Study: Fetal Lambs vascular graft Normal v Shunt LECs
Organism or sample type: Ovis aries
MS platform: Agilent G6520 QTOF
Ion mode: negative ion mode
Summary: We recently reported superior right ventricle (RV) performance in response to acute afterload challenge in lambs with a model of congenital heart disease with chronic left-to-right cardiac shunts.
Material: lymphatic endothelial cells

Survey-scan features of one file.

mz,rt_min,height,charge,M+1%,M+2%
1083.123,5.82,1.7e3,-,-,-
614.650,5.82,1.6e3,-,-,-
217.013,5.83,4.0e3,-,-,-
242.959,5.83,3.4e3,-,-,-
179.014,5.83,2.1e3,-,-,-
217.073,5.83,1.6e3,-,-,-
1057.092,5.85,2.9e3,-,-,-
498.668,5.85,2.0e3,-,-,-
414.782,5.85,2.0e3,-,-,-
1059.212,5.85,1.9e3,-,-,-
276.052,5.85,1.8e3,-,-,-
412.792,5.85,1.7e3,-,-,-
157.126,5.85,1.5e3,-,-,-
1174.998,5.87,2.4e3,-,-,-
350.786,5.87,2.3e3,-,-,-
788.353,5.87,1.9e3,-,-,-
475.743,5.87,1.8e3,-,-,-
1082.177,5.87,1.8e3,-,-,-
1063.214,5.87,1.7e3,-,-,-
786.491,5.87,1.6e3,-,-,-
244.956,5.88,2.6e3,-,-,-
120.045,5.88,2.0e3,-,-,-
730.534,5.88,1.9e3,-,-,-
726.560,5.88,1.7e3,-,-,-
1089.063,5.90,3.1e3,-,-,-
763.358,5.90,3.0e3,-,-,-
821.308,5.90,2.7e3,-,-,-
234.995,5.90,2.6e3,-,-,-
434.821,5.90,2.2e3,-,-,-
235.027,5.90,2.0e3,-,-,-
708.405,5.90,1.9e3,-,-,-
376.868,5.90,1.9e3,-,-,-
194.876,5.90,1.8e3,-,-,-
672.598,5.90,1.6e3,-,-,-
828.293,5.90,1.6e3,-,-,-
96.930,5.92,5.3e3,-,-,-
906.379,5.92,2.6e3,-,-,-
617.486,5.92,2.4e3,-,-,-
938.213,5.92,2.0e3,-,-,-
193.068,5.92,1.5e3,-,-,-
674.441,5.93,5.2e3,-,-,-
998.151,5.93,3.8e3,-,-,-
619.483,5.93,3.3e3,-,-,-
904.399,5.93,3.2e3,-,-,-
1084.105,5.93,3.0e3,-,-,-
438.813,5.93,2.8e3,-,-,-
787.377,5.93,2.5e3,-,-,-
651.452,5.93,2.4e3,1,57,-
728.557,5.93,2.3e3,-,-,-
879.312,5.93,2.0e3,-,-,-
706.410,5.93,1.9e3,-,-,-
378.793,5.93,1.9e3,-,-,-
591.507,5.93,1.8e3,-,-,-
450.629,5.93,1.8e3,-,-,-
1080.232,5.93,1.8e3,-,-,-
684.419,5.93,1.7e3,-,-,-
617.490,5.93,1.7e3,-,-,-
820.361,5.93,1.5e3,-,-,-
240.962,5.95,5.5e3,-,-,-
1026.125,5.95,5.4e3,-,-,-
911.226,5.95,4.8e3,-,-,-
1085.084,5.95,3.1e3,-,-,-
1149.005,5.95,2.1e3,-,-,-
1142.167,5.95,1.7e3,-,-,-
735.383,5.97,3.9e3,-,-,-
826.296,5.97,3.3e3,1,69,-
1118.038,5.97,2.8e3,-,-,-
646.464,5.97,2.7e3,-,-,-
300.976,5.97,2.5e3,-,-,-
739.374,5.97,2.1e3,-,-,-
976.159,5.97,2.1e3,-,-,-
1176.015,5.97,2.1e3,-,-,-
915.220,5.97,2.0e3,-,-,-
1120.036,5.97,1.6e3,-,-,-
376.873,5.97,1.6e3,-,-,-
969.176,5.98,4.6e3,-,-,-
1059.089,5.98,3.4e3,1,78,-
1115.056,5.98,3.0e3,-,-,-
554.707,5.98,2.6e3,-,-,-
1002.143,5.98,2.5e3,-,-,-
1140.161,5.98,2.0e3,-,-,-
325.167,5.98,1.5e3,-,-,-
767.351,6.00,3.7e3,-,-,-
851.285,6.00,3.5e3,-,-,-
789.377,6.00,3.1e3,-,-,-
973.167,6.00,3.0e3,-,-,-
942.196,6.00,3.0e3,-,-,-
1055.132,6.00,2.1e3,-,-,-
1177.001,6.00,2.0e3,-,-,-
705.408,6.00,1.5e3,-,-,-
882.251,6.02,5.2e3,-,-,-
382.692,6.02,4.3e3,-,-,-
732.384,6.02,3.7e3,1,53,-
908.236,6.02,3.4e3,-,-,-
378.062,6.02,2.6e3,-,-,-
1173.996,6.02,2.3e3,-,-,-
1138.182,6.02,2.0e3,-,-,-
1078.239,6.02,1.6e3,-,-,-
672.438,6.02,1.5e3,-,-,-
900.404,6.02,1.5e3,-,-,-
800.317,6.03,5.9e3,-,-,-
824.302,6.03,4.9e3,-,-,-
1090.061,6.03,3.7e3,-,-,-
791.368,6.03,3.7e3,-,-,-
1147.008,6.03,3.5e3,-,-,-
1117.054,6.03,3.4e3,-,-,-
1027.126,6.03,3.1e3,-,-,-
1056.104,6.03,3.0e3,-,-,-
614.490,6.03,2.5e3,-,-,-
675.436,6.03,2.4e3,-,-,-
730.548,6.03,2.0e3,-,-,-
234.998,6.03,2.0e3,-,-,-
886.241,6.03,1.8e3,-,-,-
857.269,6.03,1.7e3,-,-,-
825.301,6.05,4.3e3,-,-,-
740.372,6.05,4.2e3,-,-,-
913.221,6.05,3.8e3,-,-,-
883.340,6.05,2.8e3,-,-,-
1112.096,6.05,1.6e3,-,-,-
648.458,6.07,4.6e3,-,-,-
855.272,6.07,3.7e3,-,-,-
1001.148,6.07,3.5e3,-,-,-
880.259,6.07,3.5e3,-,-,-
494.765,6.07,2.7e3,-,-,-
858.266,6.07,2.2e3,-,-,-
610.661,6.07,1.9e3,-,-,-
414.776,6.07,1.8e3,-,-,-
866.888,6.07,1.8e3,-,-,-
879.297,6.07,1.8e3,-,-,-
279.220,6.08,4.8e3,1,23,-
1084.091,6.08,3.3e3,-,-,-
939.210,6.08,3.2e3,-,-,-
675.443,6.08,2.3e3,-,-,-
1061.088,6.08,1.9e3,1,67,-
244.958,6.08,1.9e3,-,-,-
318.921,6.08,1.8e3,-,-,-
742.369,6.08,1.8e3,-,-,-
390.679,6.08,1.8e3,-,-,-
412.785,6.08,1.6e3,-,-,-
786.498,6.08,1.6e3,-,-,-
996.884,6.08,1.6e3,-,-,-
262.964,6.08,1.5e3,-,-,-
1088.063,6.10,5.6e3,-,-,-
853.276,6.10,4.7e3,-,-,-
1144.024,6.10,4.6e3,-,-,-
884.247,6.10,4.1e3,1,68,-
881.269,6.10,4.1e3,-,-,-
248.963,6.10,3.1e3,-,-,-
943.195,6.10,2.5e3,1,73,-
768.349,6.10,2.5e3,-,-,-
260.969,6.10,2.3e3,-,-,-
1055.122,6.10,2.0e3,-,-,-
996.174,6.10,2.0e3,-,-,-
252.893,6.10,1.9e3,-,-,-
179.018,6.10,1.7e3,-,-,-
214.832,6.10,1.5e3,-,-,-
1146.014,6.12,5.3e3,-,-,-
388.683,6.12,5.3e3,-,-,-
850.288,6.12,4.7e3,-,-,-
1087.072,6.12,4.5e3,-,-,-
732.394,6.12,3.5e3,-,-,-
940.200,6.12,3.1e3,-,-,-
1143.024,6.12,2.8e3,-,-,-
916.216,6.12,2.8e3,-,-,-
283.252,6.12,2.7e3,-,-,-
1031.113,6.12,2.6e3,-,-,-
1114.062,6.12,2.5e3,-,-,-
707.406,6.12,2.4e3,-,-,-
908.379,6.12,1.8e3,-,-,-
788.497,6.12,1.7e3,-,-,-
1003.139,6.12,1.7e3,-,-,-
795.332,6.13,5.7e3,-,-,-
1032.110,6.13,4.5e3,-,-,-
1000.145,6.13,3.8e3,-,-,-
1057.106,6.13,3.2e3,-,-,-
1115.065,6.13,3.1e3,-,-,-
254.890,6.13,2.5e3,-,-,-
1034.107,6.13,2.2e3,-,-,-
282.239,6.13,1.9e3,-,-,-
788.353,6.13,1.6e3,-,-,-
180.065,6.13,1.5e3,-,-,-
765.355,6.15,4.8e3,-,-,-
255.224,6.15,4.5e3,-,-,-
1145.014,6.15,3.7e3,-,-,-
146.072,6.15,3.3e3,-,-,-
274.780,6.15,3.0e3,-,-,-
151.059,6.15,2.7e3,-,-,-
802.314,6.15,2.6e3,-,-,-
1173.014,6.15,2.1e3,-,-,-
590.511,6.15,2.0e3,-,-,-
1092.056,6.15,1.8e3,-,-,-
566.525,6.18,5.5e3,-,-,-
823.306,6.18,4.9e3,-,-,-
766.352,6.18,4.8e3,-,-,-
764.355,6.18,4.4e3,-,-,-
682.423,6.18,4.2e3,-,-,-
624.474,6.18,3.8e3,-,-,-
967.183,6.18,3.7e3,-,-,-
508.576,6.18,3.5e3,-,-,-
1116.043,6.18,3.3e3,-,-,-
